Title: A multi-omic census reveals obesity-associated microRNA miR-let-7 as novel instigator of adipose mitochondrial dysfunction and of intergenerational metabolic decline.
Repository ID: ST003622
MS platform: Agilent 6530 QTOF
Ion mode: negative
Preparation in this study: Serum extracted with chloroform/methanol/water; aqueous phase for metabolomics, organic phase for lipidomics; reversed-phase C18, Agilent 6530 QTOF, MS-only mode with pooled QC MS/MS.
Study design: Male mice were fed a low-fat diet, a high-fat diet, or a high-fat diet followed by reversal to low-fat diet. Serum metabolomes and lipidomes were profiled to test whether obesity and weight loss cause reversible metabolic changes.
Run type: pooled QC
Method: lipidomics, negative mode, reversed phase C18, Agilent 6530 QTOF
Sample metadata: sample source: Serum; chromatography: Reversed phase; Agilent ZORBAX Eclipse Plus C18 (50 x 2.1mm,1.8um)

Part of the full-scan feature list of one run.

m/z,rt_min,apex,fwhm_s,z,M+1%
146.969,1.75,9.7e2,3,-,-
265.148,1.76,2.1e3,25,-,-
389.290,1.77,1.4e3,64,-,-
353.202,1.77,1.3e3,11,-,-
113.990,1.77,1.3e3,26,-,-
423.152,1.77,9.0e2,9,-,-
61.989,1.77,1.9e3,23,-,-
309.175,1.77,1.3e3,4,-,-
627.017,1.78,9.0e2,23,-,-
225.004,1.80,1.3e3,2,-,-
197.048,1.80,9.2e2,5,-,-
355.227,1.80,1.9e3,6,-,-
233.027,1.81,1.2e3,4,-,-
155.002,1.82,1.0e3,13,-,-
981.229,1.82,1.0e3,2,-,-
475.211,1.82,1.5e3,14,-,-
101.002,1.82,1.1e3,15,-,-
558.332,1.83,2.0e3,8,-,-
341.111,1.83,1.4e3,25,-,-
150.998,1.83,9.9e2,4,-,-
335.033,1.83,9.0e2,8,-,-
401.134,1.83,1.0e3,2,-,-
195.085,1.83,9.4e2,3,-,-
283.029,1.84,9.9e2,2,-,-
275.201,1.84,1.8e3,5,-,-
642.396,1.84,1.8e3,5,-,-
612.384,1.84,1.2e3,7,-,-
1187.742,1.85,2.0e3,5,-,-
828.386,1.85,1.6e3,11,1,39
221.022,1.85,1.5e3,7,-,-
301.006,1.85,1.3e3,4,-,-
741.370,1.86,1.8e3,9,-,-
358.295,1.86,1.8e3,5,-,-
179.056,1.86,1.5e3,13,-,-
234.975,1.86,1.2e3,12,-,-
1269.745,1.86,1.2e3,6,1,69
509.342,1.86,1.0e3,5,-,-
232.976,1.86,1.7e3,59,-,-
822.369,1.86,1.6e3,9,-,-
292.026,1.86,1.2e3,7,-,-
293.177,1.87,1.7e3,10,-,-
1188.745,1.87,1.2e3,6,1,41
568.358,1.87,1.1e3,8,-,-
636.348,1.87,1.9e3,6,-,-
172.031,1.87,9.1e2,6,-,-
400.146,1.88,1.8e3,23,-,-
389.286,1.89,1.2e3,7,-,-
904.371,1.89,1.3e3,11,-,-
197.048,1.89,9.7e2,3,-,-
181.009,1.89,1.1e3,9,-,-
195.083,1.89,1.0e3,5,-,-
292.029,1.90,1.1e3,5,-,-
910.388,1.90,9.2e2,11,-,-
643.393,1.90,1.2e3,6,1,40
171.099,1.90,1.0e3,4,-,-
437.288,1.91,1.4e3,5,-,-
197.051,1.91,9.7e2,4,-,-
225.003,1.91,1.6e3,13,-,-
556.328,1.91,1.1e3,13,-,-
256.236,1.91,1.1e3,8,-,-
333.205,1.92,1.4e3,5,-,-
335.033,1.92,9.3e2,7,-,-
59.098,1.92,1.4e3,3,-,-
401.134,1.92,1.2e3,4,-,-
221.017,1.92,1.2e3,1,-,-
461.295,1.92,9.5e2,5,-,-
121.031,1.92,9.6e2,10,-,-
461.289,1.93,1.2e3,3,-,-
301.003,1.95,1.1e3,4,-,-
134.866,1.96,9.2e2,7,-,-
256.236,1.96,1.1e3,7,-,-
299.199,1.96,1.1e3,7,-,-
221.017,1.96,9.2e2,1,-,-
150.999,1.97,1.0e3,22,-,-
389.287,1.98,1.2e3,5,-,-
101.002,1.98,1.2e3,21,-,-
340.125,1.98,1.0e3,15,-,-
562.312,1.98,2.0e3,7,1,38
373.014,1.98,9.3e2,5,-,-
221.020,1.99,1.1e3,3,-,-
306.026,1.99,1.0e3,9,-,-
217.123,1.99,1.1e3,6,-,-
113.100,1.99,9.3e2,56,-,-
225.006,2.00,1.4e3,2,-,-
292.023,2.00,9.1e2,3,-,-
241.217,2.01,9.8e2,20,-,-
276.990,2.01,1.2e3,4,-,-
309.185,2.01,9.4e2,2,-,-
113.072,2.02,2.0e3,11,-,-
233.029,2.02,1.7e3,6,-,-
805.985,2.02,1.0e3,2,-,-
239.200,2.03,1.3e3,11,-,-
113.989,2.03,1.2e3,24,-,-
155.003,2.03,1.1e3,3,-,-
143.022,2.04,2.1e3,35,-,-
291.008,2.04,1.3e3,30,-,-
221.018,2.04,1.1e3,3,-,-
609.394,2.05,1.6e3,8,-,-
197.963,2.05,1.2e3,14,-,-
291.012,2.05,9.5e2,2,-,-
